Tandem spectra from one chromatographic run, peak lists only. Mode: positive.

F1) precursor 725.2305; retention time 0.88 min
peak_list = [(119.0463,226),(123.0445,1053),(137.0613,516),(145.0497,360),(147.0445,594),(163.0596,713),(165.0549,6255),(166.0560,718),(183.0660,10000),(184.0713,787),(201.0755,1080),(267.0868,797),(309.0979,380),(327.1070,489),(345.1183,495),(347.1147,282),(365.1234,302)]

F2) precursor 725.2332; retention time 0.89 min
peak_list = [(97.0301,247),(119.0471,408),(123.0430,1364),(137.0595,334),(145.0533,599),(147.0405,531),(163.0583,512),(165.0541,6230),(166.0589,835),(183.0659,10000),(184.0705,1217),(201.0784,751),(267.0868,1305),(309.1045,427),(325.1107,506),(327.1060,585),(345.1194,632),(347.1137,245)]

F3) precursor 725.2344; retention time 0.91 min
peak_list = [(123.0426,1356),(137.0821,641),(145.0511,725),(147.0417,584),(163.0584,678),(165.0555,6572),(166.0581,829),(183.0648,10000),(184.0793,767),(185.1198,396),(201.0729,975),(267.0852,454),(309.1023,386),(327.1058,402),(345.1152,641),(347.0996,381),(383.0981,370),(437.1494,365)]

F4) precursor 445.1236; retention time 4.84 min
peak_list = [(141.0157,586),(145.0289,1083),(177.0549,10000),(178.0573,1026),(179.0543,222),(224.1646,206),(353.0797,206)]

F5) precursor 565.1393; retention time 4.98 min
peak_list = [(325.0657,2040),(337.0699,2217),(379.0744,1613),(391.0768,1675),(397.0783,2310),(409.0919,6504),(427.1018,10000),(445.1075,2632),(457.1162,2498),(469.1053,1998),(481.1116,2310),(493.1150,2861),(499.1231,3215),(511.1167,5430),(512.1204,1727),(529.1332,6807),(530.1288,1967),(547.1371,4985)]

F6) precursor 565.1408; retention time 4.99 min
peak_list = [(379.0872,3367),(397.0990,3376),(409.0896,10000),(410.0952,2524),(427.0968,8071),(428.1047,2913),(439.0985,2644),(445.1126,3960),(457.1102,3345),(469.1091,5630),(475.1067,2805),(481.1073,3733),(493.1136,4272),(499.1245,3645),(511.1251,8369),(529.1270,7520),(547.1414,5576),(548.1418,2588)]

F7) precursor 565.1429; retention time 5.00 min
peak_list = [(325.0810,2433),(379.0815,3591),(397.0870,4380),(409.0886,9702),(427.1021,10000),(428.0993,3850),(439.1007,2649),(445.1128,3955),(457.1126,4326),(469.1154,3354),(481.1111,2639),(493.1148,3457),(499.1207,4575),(511.1238,7402),(512.1245,2401),(529.1294,7793),(547.1429,5229),(548.1415,2401)]

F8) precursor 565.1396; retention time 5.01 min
peak_list = [(379.0827,3333),(397.0861,3223),(409.0888,9536),(410.0901,3101),(427.1010,10000),(428.0999,3027),(445.1091,3286),(457.1101,3611),(469.1162,2656),(481.1043,4197),(493.1143,3130),(499.1235,4744),(511.1282,7593),(512.1312,3259),(529.1352,5161),(530.1364,2832),(547.1437,3713),(548.1511,2349)]

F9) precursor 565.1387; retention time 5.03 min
peak_list = [(325.0680,2014),(379.0811,4204),(391.0775,2151),(397.0949,3320),(409.0875,9678),(427.0996,10000),(428.1040,2722),(445.1055,2524),(457.1207,3025),(469.1176,2869),(481.1120,3821),(493.1200,2722),(499.1255,4321),(511.1222,9243),(529.1387,6138),(530.1392,2671),(547.1431,5649),(548.1633,2437)]

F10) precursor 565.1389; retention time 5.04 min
peak_list = [(325.0655,2219),(379.0801,3286),(380.0881,2238),(391.0828,2441),(397.0925,1764),(409.0913,8169),(410.0905,2173),(427.0987,10000),(428.1133,2898),(445.1109,3333),(457.1137,2590),(481.1143,2219),(499.1196,3621),(511.1269,5425),(512.1362,2656),(529.1309,7310),(530.1494,2209),(547.1486,4067)]

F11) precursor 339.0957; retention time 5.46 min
peak_list = [(97.0975,414),(145.0284,3113),(146.0312,563),(149.0669,472),(173.0865,464),(177.0554,10000),(178.0564,1581),(195.0607,414)]

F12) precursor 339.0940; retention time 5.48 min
peak_list = [(69.0321,546),(81.0337,393),(117.0331,362),(127.0380,958),(145.0270,2747),(177.0553,10000),(178.0575,1307),(187.1073,501),(195.0634,317)]

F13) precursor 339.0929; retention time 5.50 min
peak_list = [(69.0328,450),(81.0329,598),(85.0315,296),(89.0369,349),(99.0455,527),(109.0254,296),(117.0303,580),(127.0405,586),(128.0427,379),(145.0273,2839),(149.0547,509),(169.1320,308),(177.0562,10000),(178.0584,1024),(179.0793,320)]

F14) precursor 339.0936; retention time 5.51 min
peak_list = [(69.0337,682),(81.0314,372),(85.0296,791),(89.0390,274),(97.0245,264),(117.0340,388),(127.0392,320),(145.0318,2435),(175.0749,316),(177.0553,10000),(178.0571,1365),(195.0871,310),(217.1035,253),(321.1096,336)]

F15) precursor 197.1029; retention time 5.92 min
peak_list = [(67.0538,1053),(68.0603,861),(77.0466,938),(79.0539,957),(81.0729,833),(91.0548,4106),(93.0694,2421),(105.0686,7446),(107.0858,5503),(109.1005,1531),(117.0721,880),(119.0838,1014),(133.1022,10000),(134.1054,871),(135.0800,957),(135.1175,2249),(161.0983,1885),(179.1117,1464)]

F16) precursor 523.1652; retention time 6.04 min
peak_list = [(81.0315,376),(145.0448,461),(149.0580,372),(149.0933,276),(167.0683,461),(177.0545,10000),(178.0562,1157),(195.0611,533),(307.1144,232),(321.0974,356),(339.1033,1101),(343.1889,220)]

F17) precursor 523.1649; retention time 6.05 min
peak_list = [(105.0720,261),(121.0652,454),(145.0271,581),(149.0567,699),(167.0666,370),(177.0543,10000),(177.1711,202),(178.0609,1023),(179.0629,227),(227.0688,215),(321.0925,662),(339.1110,1039),(340.1138,302)]

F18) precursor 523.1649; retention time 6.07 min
peak_list = [(117.0334,259),(145.0296,422),(149.0580,266),(177.0555,10000),(178.0589,1134),(321.0957,432),(339.1056,1356),(340.1046,411)]

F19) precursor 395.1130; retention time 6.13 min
peak_list = [(81.0666,287),(89.0387,331),(145.0276,1429),(146.0303,379),(165.0582,963),(177.0545,10000),(178.0614,1327),(293.0689,258),(359.1575,238)]

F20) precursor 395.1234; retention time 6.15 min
peak_list = [(87.0244,324),(137.0544,396),(145.0295,1292),(165.0552,386),(177.0551,10000),(178.0591,1077)]

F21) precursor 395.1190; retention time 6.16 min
peak_list = [(111.0736,261),(137.0691,248),(145.0308,1121),(149.0598,275),(165.0549,332),(177.0538,10000),(178.0569,1147),(183.0607,412),(184.0863,244)]

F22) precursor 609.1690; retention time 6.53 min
peak_list = [(71.0495,514),(85.0307,1086),(129.0562,809),(136.0732,476),(147.0474,1581),(163.0342,867),(177.0520,753),(227.0572,714),(254.1176,476),(267.0777,685),(301.0674,10000),(302.0738,2686),(309.0978,2134),(325.1195,505),(362.0589,533),(463.1213,8438),(464.1222,2104)]

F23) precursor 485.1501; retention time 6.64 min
peak_list = [(69.0326,319),(71.0495,2354),(75.0504,319),(85.0292,3735),(127.0453,350),(129.0562,2078),(145.0283,714),(147.0656,870),(177.0553,10000),(178.0567,914),(178.1108,369),(179.0564,450),(193.0031,438),(195.0703,350),(259.0920,538),(287.0937,463),(339.1057,926),(340.1048,438)]

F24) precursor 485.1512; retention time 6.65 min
peak_list = [(71.0485,4873),(85.0279,4834),(111.0569,362),(127.0378,419),(129.0576,3081),(137.0593,324),(145.0249,1074),(147.0652,1182),(177.0550,10000),(178.0570,1544),(179.0689,381),(191.0685,451),(195.0677,445),(217.0812,324),(287.0858,356),(305.1174,991),(339.1093,1697),(341.1856,400)]

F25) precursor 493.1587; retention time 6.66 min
peak_list = [(81.0285,200),(97.0302,369),(145.0246,278),(177.0541,10000),(178.0593,773),(226.0658,228),(317.0638,255),(339.1111,2396),(340.1149,1098)]

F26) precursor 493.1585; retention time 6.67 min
peak_list = [(81.0354,226),(145.0278,294),(149.0996,250),(177.0540,10000),(178.0585,1204),(179.0611,222),(195.0638,209),(195.1169,229),(209.1552,286),(227.1911,226),(321.0867,270),(339.1065,2913),(340.1088,737),(341.1192,229),(341.1592,246)]

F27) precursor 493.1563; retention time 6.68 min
peak_list = [(97.0256,224),(145.0338,302),(173.1392,207),(177.0549,10000),(178.0605,1022),(187.0923,241),(194.8339,200),(195.0685,384),(261.1116,224),(321.0880,275),(321.1367,221),(339.1044,2542),(340.1109,404)]

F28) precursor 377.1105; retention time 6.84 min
peak_list = [(71.9901,306),(83.0497,284),(91.0524,378),(145.0284,1317),(149.0518,284),(165.0576,450),(170.0338,278),(177.0535,10000),(178.0551,1339),(179.0554,322),(255.0747,272),(295.1220,378)]

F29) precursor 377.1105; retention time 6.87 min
peak_list = [(119.0478,310),(137.0575,215),(145.0278,2476),(149.0586,328),(177.0550,10000),(178.0596,1075),(227.0605,202)]

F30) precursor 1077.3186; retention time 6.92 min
peak_list = [(165.0545,906),(177.0544,10000),(178.0598,2170),(183.0666,2681),(184.0707,383),(195.0654,322),(339.1071,936),(340.1231,328),(341.1096,559),(345.1419,419),(359.1093,1240),(360.1154,705),(377.1206,2986),(378.1260,955),(378.2175,401),(443.0911,401),(521.1588,553),(539.1868,742)]

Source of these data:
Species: Eremophila linearis
Instrument: micrOTOF-Q II
Study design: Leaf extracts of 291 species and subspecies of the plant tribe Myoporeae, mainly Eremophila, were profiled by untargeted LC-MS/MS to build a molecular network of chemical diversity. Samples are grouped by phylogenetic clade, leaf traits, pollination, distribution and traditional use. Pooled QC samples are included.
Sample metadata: phylogenetic clade: h; setting: eremean; material: leaf extract
Project: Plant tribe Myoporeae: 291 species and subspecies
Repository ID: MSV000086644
